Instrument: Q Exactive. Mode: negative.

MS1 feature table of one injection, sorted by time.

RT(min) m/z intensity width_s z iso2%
6.12 191.013 1.3e5 6 - -
6.12 163.018 9.7e4 12 - -
6.12 191.092 6.3e4 10 - -
6.12 84.017 4.8e4 6 - -
6.12 441.016 4.7e4 9 - -
6.12 274.057 4.6e4 9 - -
6.12 127.999 4.1e4 6 - -
6.14 185.112 6.4e4 9 - -
6.14 118.999 5.3e4 36 - -
6.14 363.057 4.6e4 68 - -
6.17 75.009 4.9e5 4 - -
6.17 163.018 1.0e5 12 - -
6.17 359.024 7.3e4 50 - -
6.17 162.970 6.9e4 31 - -
6.17 391.054 6.6e4 6 - -
6.17 426.057 6.3e4 7 - -
6.17 386.035 4.4e4 4 - -
6.19 189.041 5.4e4 16 - -
6.19 390.983 4.4e4 38 - -
6.19 96.009 4.1e4 19 - -
6.22 405.030 8.7e4 57 - -
6.22 173.004 6.2e4 18 - -
6.22 191.088 5.7e4 6 - -
6.22 377.035 5.5e4 53 - -
6.24 75.009 5.3e5 4 - -
6.24 380.053 1.6e5 53 - -
6.24 129.025 9.1e4 13 - -
6.24 100.986 5.5e4 60 - -
6.24 152.981 4.4e4 13 - -
6.24 143.035 4.1e4 13 - -
6.27 87.045 6.4e4 48 - -
6.27 391.054 5.0e4 7 - -
6.27 683.115 4.7e4 36 - -
6.27 87.020 4.5e4 7 - -
6.27 402.109 4.5e4 48 - -
6.27 143.072 4.3e4 30 - -
6.29 129.092 6.7e4 74 - -
6.32 129.015 8.3e4 21 - -
6.37 166.055 1.7e5 53 - -
6.37 577.085 5.3e4 20 - -
6.39 261.043 1.8e5 20 - -
6.39 191.011 8.9e4 15 - -
6.39 375.039 6.6e4 6 - -
6.39 129.059 6.2e4 23 - -
6.39 172.958 6.1e4 14 - -
6.39 125.901 5.9e4 6 - -
6.39 189.022 5.4e4 21 - -
6.39 425.075 5.2e4 9 - -
6.39 316.037 5.1e4 12 - -
6.39 191.089 5.1e4 17 - -
6.39 228.052 4.4e4 5 - -
6.39 260.046 4.0e4 5 - -
6.42 382.053 7.8e4 57 - -
6.42 163.080 7.3e4 27 - -
6.42 123.057 5.4e4 32 - -
6.42 423.040 5.0e4 51 - -
6.44 163.018 1.2e5 20 - -
6.49 315.034 5.4e4 17 - -
6.49 185.082 4.3e4 6 - -
6.52 178.051 1.1e5 41 - -
6.52 152.036 5.8e4 21 - -
6.52 147.947 4.4e4 24 - -
6.54 362.055 4.1e5 69 - -
6.54 351.039 2.5e5 42 - -
6.54 317.033 1.8e5 51 1 -
6.54 163.032 1.0e5 11 - -
6.54 162.970 8.8e4 27 - -
6.54 179.057 8.3e4 110 - -
6.54 266.999 7.8e4 54 - -
6.54 260.046 7.0e4 4 - -
6.54 350.043 6.6e4 33 - -
6.54 305.033 5.5e4 9 - -
6.54 194.989 4.7e4 14 - -
6.54 381.068 4.7e4 31 - -
6.57 218.104 9.0e4 30 - -
6.57 143.035 4.2e4 20 - -
6.59 155.002 1.8e5 102 - -
6.59 191.029 6.4e4 21 - -
6.59 129.024 6.1e4 20 - -
6.62 361.058 1.5e5 15 - -
6.62 333.063 6.7e4 26 - -
6.62 190.950 5.1e4 9 - -
6.62 591.065 4.2e4 47 - -
6.64 334.059 2.3e5 24 1 -
6.64 369.015 9.9e4 24 - -
6.64 159.015 7.2e4 54 - -
6.64 200.105 5.1e4 24 - -
6.67 129.059 4.3e4 8 - -
6.69 165.029 2.3e5 90 - -
6.69 310.050 8.3e4 62 1 -
6.77 122.086 2.9e5 6 - -
6.77 453.051 5.6e4 39 - -
6.77 96.009 5.2e4 23 - -
6.77 171.042 4.9e4 33 - -
6.79 407.046 7.2e4 34 - -
6.80 353.054 7.0e4 13 - -
6.80 129.015 5.0e4 8 - -
6.81 380.065 2.8e5 51 - -
6.81 465.051 1.6e5 20 1 -
6.81 443.069 8.3e4 15 1 -
6.81 394.053 4.4e4 31 - -
6.82 122.086 5.6e5 5 - -
6.82 306.065 3.6e5 18 - -
6.82 72.993 1.2e5 11 - -
6.82 621.077 6.0e4 20 - -
6.82 157.087 5.2e4 51 - -
6.82 206.067 4.9e4 53 - -
6.82 352.070 4.0e4 18 - -
6.85 134.046 2.1e5 18 - -
6.85 306.052 1.3e5 25 - -
6.85 354.069 1.2e5 36 - -
6.85 163.019 1.1e5 15 - -
6.85 162.971 7.6e4 9 - -
6.85 274.057 7.4e4 3 - -
6.85 379.059 7.2e4 44 - -
6.85 171.103 5.6e4 59 - -
6.85 128.981 4.2e4 29 - -
6.85 109.041 4.0e4 12 - -
6.87 305.068 9.0e4 22 - -
6.87 116.072 4.9e5 9 - -
6.87 809.129 7.6e4 29 - -
6.87 189.022 4.6e4 35 - -
6.90 163.080 7.4e4 15 - -
6.90 623.093 5.7e4 74 1 -
6.90 154.088 4.6e4 27 - -
6.92 114.056 3.9e5 5 - -
6.92 199.023 5.3e4 32 - -
6.95 274.057 2.6e5 3 - -
6.95 375.039 2.5e5 3 - -
6.95 347.043 2.1e5 3 - -
6.95 302.053 1.7e5 3 - -
6.95 163.018 1.3e5 15 - -
6.95 376.070 1.1e5 3 - -
6.95 405.049 8.1e4 4 - -
6.95 368.057 7.8e4 3 - -
6.95 162.969 7.5e4 9 - -
6.95 385.063 7.3e4 3 - -
6.95 191.011 6.8e4 27 - -
6.95 245.079 5.6e4 5 - -
6.95 394.068 5.2e4 5 - -
6.95 117.075 4.9e4 20 - -
6.95 141.031 4.7e4 17 - -
6.95 129.024 4.6e4 11 - -
6.95 407.076 4.6e4 8 - -
6.95 397.044 4.1e4 5 - -
6.97 290.069 5.2e4 20 - -
6.97 259.066 4.4e4 11 - -
6.97 145.009 4.1e4 23 - -
7.00 270.102 1.6e5 87 - -
7.00 459.057 5.5e4 23 - -
7.02 121.082 5.5e4 18 - -
7.07 343.053 3.5e5 44 1 -
7.07 390.074 1.8e5 24 - -
7.07 332.063 4.5e4 4 - -
7.10 325.042 8.2e4 47 - -
7.10 292.032 7.1e4 10 - -
7.10 142.051 5.0e4 62 - -
7.10 147.947 4.3e4 27 - -
7.12 163.019 8.8e4 9 - -
7.12 181.012 6.9e4 83 - -
7.12 174.993 6.7e4 27 - -
7.12 255.000 5.5e4 24 - -
7.12 217.003 4.8e4 11 - -
7.15 141.017 2.0e5 32 - -
7.15 163.080 6.1e4 9 - -
7.15 499.095 5.3e4 12 - -
7.17 335.080 7.5e4 13 - -
7.17 551.106 5.8e4 15 1 -
7.17 669.097 5.2e4 18 1 -
7.17 307.068 2.1e5 15 - -
7.17 259.058 1.7e5 32 - -
7.17 519.080 8.9e4 15 1 -
7.19 338.074 3.2e5 7 1 -
7.19 378.058 3.2e5 60 - -
7.19 320.063 2.0e5 11 - -
7.20 436.092 2.4e5 10 1 -
7.20 115.060 2.1e5 19 - -
7.20 346.060 1.9e5 15 - -
7.20 302.053 1.7e5 11 - -
7.20 291.054 1.3e5 7 - -
7.20 855.136 1.2e5 10 1 -
7.20 332.063 1.0e5 4 - -
7.20 318.065 9.3e4 9 - -
7.20 187.073 7.7e4 7 - -
7.20 255.019 7.5e4 10 - -
7.20 854.139 7.3e4 10 - -
7.20 933.166 7.2e4 7 - -
7.20 283.058 6.7e4 12 - -
7.20 323.080 4.5e4 9 - -
7.20 341.064 4.4e4 9 - -
7.20 132.982 4.2e4 18 - -
7.22 436.079 2.8e5 12 - -
7.22 348.075 2.6e5 10 - -
7.22 269.078 2.3e5 11 1 -
7.22 247.027 2.3e5 8 - -
7.22 134.049 2.1e5 12 - -
7.22 415.074 1.6e5 9 - -
7.22 491.085 1.5e5 10 - -
7.22 186.017 1.5e5 10 - -
7.22 260.042 1.3e5 11 - -
7.22 161.046 9.6e4 18 - -
7.22 403.071 8.9e4 11 - -
7.22 361.042 8.1e4 7 - -
7.22 406.068 6.9e4 10 - -
7.22 251.078 6.7e4 12 - -
7.22 509.079 6.5e4 10 - -
7.22 132.031 6.2e4 25 - -
7.22 435.095 5.5e4 10 - -
7.22 536.108 5.1e4 10 - -
7.22 777.103 5.0e4 10 - -
7.22 244.047 4.7e4 16 - -
7.22 453.119 4.7e4 7 - -
7.22 287.052 4.7e4 10 - -
7.22 143.072 4.1e4 29 - -
7.22 246.031 4.1e4 5 - -
7.24 379.052 2.6e5 9 - -
7.24 453.105 2.4e5 12 - -
7.24 231.052 2.2e5 14 - -
7.24 349.053 1.7e5 8 - -
7.24 351.057 6.7e4 7 - -
7.25 323.063 5.2e5 12 1 -
7.25 169.015 4.9e5 12 - -
7.25 127.004 3.8e5 12 - -
7.25 113.036 3.4e5 13 - -
7.25 207.052 3.1e5 19 - -
7.25 293.052 3.0e5 11 1 -
7.25 321.064 2.5e5 13 1 -
7.25 236.005 2.4e5 12 - -
7.25 143.035 2.3e5 10 - -
7.25 247.046 2.3e5 15 1 -
7.25 319.032 2.2e5 22 - -
7.25 116.035 2.1e5 13 - -
7.25 339.058 2.0e5 9 1 -
7.25 275.041 1.8e5 13 - -
7.25 367.053 1.7e5 13 - -
7.25 171.067 1.4e5 10 - -
7.25 481.101 1.3e5 10 1 -
7.25 426.105 1.1e5 10 1 -
7.25 369.069 8.8e4 9 - -
7.25 348.039 8.1e4 6 - -
7.25 303.048 7.8e4 10 - -
7.25 173.046 7.3e4 12 - -
7.25 271.058 7.1e4 8 - -
7.25 347.079 6.6e4 10 - -
7.25 275.022 5.7e4 11 - -
7.25 90.028 5.7e4 9 - -
7.25 256.094 5.7e4 8 - -
7.25 300.037 5.1e4 12 - -
7.25 492.105 4.1e4 22 - -
7.25 145.009 4.0e4 7 - -
7.25 202.012 4.0e4 6 - -
7.27 221.067 2.8e5 13 - -
7.27 365.054 1.2e5 12 - -
7.27 291.036 1.1e5 51 - -
7.27 349.042 8.2e4 6 - -
7.27 333.028 6.1e4 15 - -
7.27 286.057 5.7e4 10 - -
7.27 304.068 4.8e5 11 1 5
7.27 393.085 3.8e5 15 - -
7.27 189.041 3.6e5 12 - -
7.27 407.065 3.2e5 10 - -
7.27 118.015 2.8e5 15 - -
7.27 273.073 2.4e5 12 - -
7.27 249.062 2.2e5 13 - -
7.27 277.057 2.0e5 33 - -
7.27 159.030 2.0e5 10 - -
7.27 394.069 1.8e5 15 - -
7.27 455.104 1.5e5 9 - -
7.27 493.101 1.5e5 21 - -
7.27 124.004 1.5e5 10 - -
7.27 319.049 1.3e5 12 - -
7.27 333.048 1.1e5 10 - -
7.27 381.086 1.0e5 8 - -
7.27 157.015 9.9e4 12 - -
7.27 441.070 9.6e4 12 - -
7.27 279.073 9.5e4 21 - -
7.27 341.037 9.3e4 13 - -
7.27 201.005 8.4e4 10 - -
7.27 115.040 8.2e4 83 - -
7.27 335.062 7.3e4 13 - -
7.27 237.062 6.2e4 13 - -
7.27 263.041 5.9e4 12 - -
7.27 259.130 5.8e4 10 - -
7.27 900.144 5.3e4 7 - -
7.27 246.062 5.0e4 12 - -
7.27 300.073 4.8e4 13 - -
7.27 349.079 4.3e4 21 - -
7.29 367.070 1.3e5 13 - -
7.30 176.020 3.0e5 16 - -
7.30 219.015 1.4e5 15 - -
7.30 421.080 8.2e4 18 - -
7.30 330.065 7.1e4 12 - -
7.30 182.994 5.8e4 16 - -
7.30 162.013 4.9e4 10 - -
7.30 823.107 4.5e4 13 - -
7.30 504.081 4.5e4 12 - -
7.30 137.036 4.5e4 12 - -
7.30 289.057 4.0e4 10 - -
7.32 351.075 1.2e5 18 - -
7.32 393.049 9.1e4 21 - -
7.32 555.086 5.2e4 13 - -
7.32 114.020 4.1e5 24 - -
7.32 130.999 2.7e5 16 - -
7.32 537.073 2.6e5 12 1 -
7.32 245.031 2.5e5 15 - -
7.32 345.047 2.2e5 11 1 -
7.32 288.976 1.6e5 10 - -
7.32 305.052 1.5e5 27 - -
7.32 395.048 9.9e4 10 - -
7.32 449.106 8.5e4 10 - -
7.32 245.078 7.6e4 15 - -
7.32 368.048 7.1e4 14 - -
7.32 901.140 7.1e4 13 - -
7.32 273.026 6.7e4 15 - -
7.32 208.010 5.8e4 12 - -
7.32 375.058 5.5e4 11 - -
7.32 199.025 4.2e4 10 - -
7.32 145.060 4.0e4 7 - -
7.35 154.015 1.4e5 33 - -
7.35 104.036 1.4e5 12 - -
7.35 151.062 1.3e5 16 - -
7.35 344.032 1.0e5 13 - -
7.35 191.011 9.3e4 12 - -
7.35 126.020 7.8e4 25 - -
7.35 232.047 7.1e4 21 - -
7.35 349.023 5.9e4 9 - -
7.35 191.089 5.8e4 10 - -
7.35 418.068 4.1e4 16 - -
7.37 408.060 2.6e5 21 1 -
7.37 361.023 9.5e4 9 - -
7.37 375.039 7.3e4 6 - -
7.37 505.064 4.3e4 16 - -
7.37 390.037 4.7e5 10 - -
7.37 345.028 4.4e5 13 1 -
7.37 289.021 2.1e5 24 - -
7.37 390.050 2.1e5 14 1 -
7.37 374.055 1.8e5 12 - -
7.37 379.034 1.8e5 18 - -
7.37 228.999 1.6e5 16 - -
7.37 373.023 1.2e5 12 1 -
7.37 392.064 9.7e4 34 - -
7.37 389.054 9.6e4 16 - -
7.37 372.972 8.5e4 15 - -
7.37 637.072 8.5e4 21 - -
7.37 113.996 7.1e4 10 - -
7.37 233.155 6.4e4 8 - -
7.37 209.067 5.1e4 7 - -
7.37 378.037 5.0e4 12 - -
7.40 71.014 3.5e5 21 - -
7.40 126.905 7.2e4 10 - -
7.40 193.036 6.9e4 21 - -
7.40 128.981 6.3e4 10 - -
7.40 293.998 4.8e4 21 - -
7.40 446.076 4.6e4 21 - -
7.40 83.025 4.1e4 6 - -
7.42 404.053 1.3e5 16 - -
7.42 159.015 6.0e4 15 - -
7.42 201.089 6.0e4 16 - -
7.42 169.099 4.3e4 6 - -
7.45 433.080 4.5e5 18 1 -
7.45 460.079 3.2e5 18 - -
7.45 189.091 1.6e5 13 - -
7.45 869.115 1.1e5 16 - -
7.45 129.015 7.8e4 24 - -
7.45 186.087 7.4e4 13 - -
7.45 477.070 6.9e4 18 - -
7.45 187.098 6.7e4 19 - -
7.45 392.048 5.7e4 28 - -
7.45 447.096 4.8e4 21 - -
7.45 475.072 4.8e4 18 - -
7.45 191.032 4.5e4 7 - -
7.47 265.057 3.0e5 15 1 -
7.47 303.036 1.5e5 24 - -
7.47 228.052 1.4e5 16 - -
7.47 432.084 1.2e5 12 - -
7.47 172.958 1.0e5 22 - -
7.47 451.091 7.5e4 24 - -
7.47 129.024 5.3e4 12 - -
7.47 215.068 4.8e4 16 - -
7.47 483.117 4.7e4 10 - -
7.49 443.014 5.0e4 9 - -
7.50 531.117 4.3e5 13 1 -
7.50 243.052 1.7e5 21 1 -
7.50 469.084 1.4e5 23 1 -
7.50 478.103 8.7e4 26 - -
7.50 191.028 6.9e4 35 - -
7.50 425.095 6.2e4 18 - -
7.50 261.073 6.1e4 15 - -
7.50 125.025 5.8e4 32 - -
7.50 655.081 4.0e4 30 - -
7.52 478.088 1.8e5 23 - -
7.52 141.020 1.5e5 37 - -
7.52 530.121 1.0e5 13 - -
7.52 145.008 6.8e4 15 - -
7.52 191.090 6.1e4 19 - -
7.52 87.045 5.7e4 32 - -
7.52 460.092 4.0e4 23 - -
7.54 479.086 4.4e5 27 - -
7.54 288.054 5.7e4 12 - -
7.55 453.090 4.2e5 20 - -
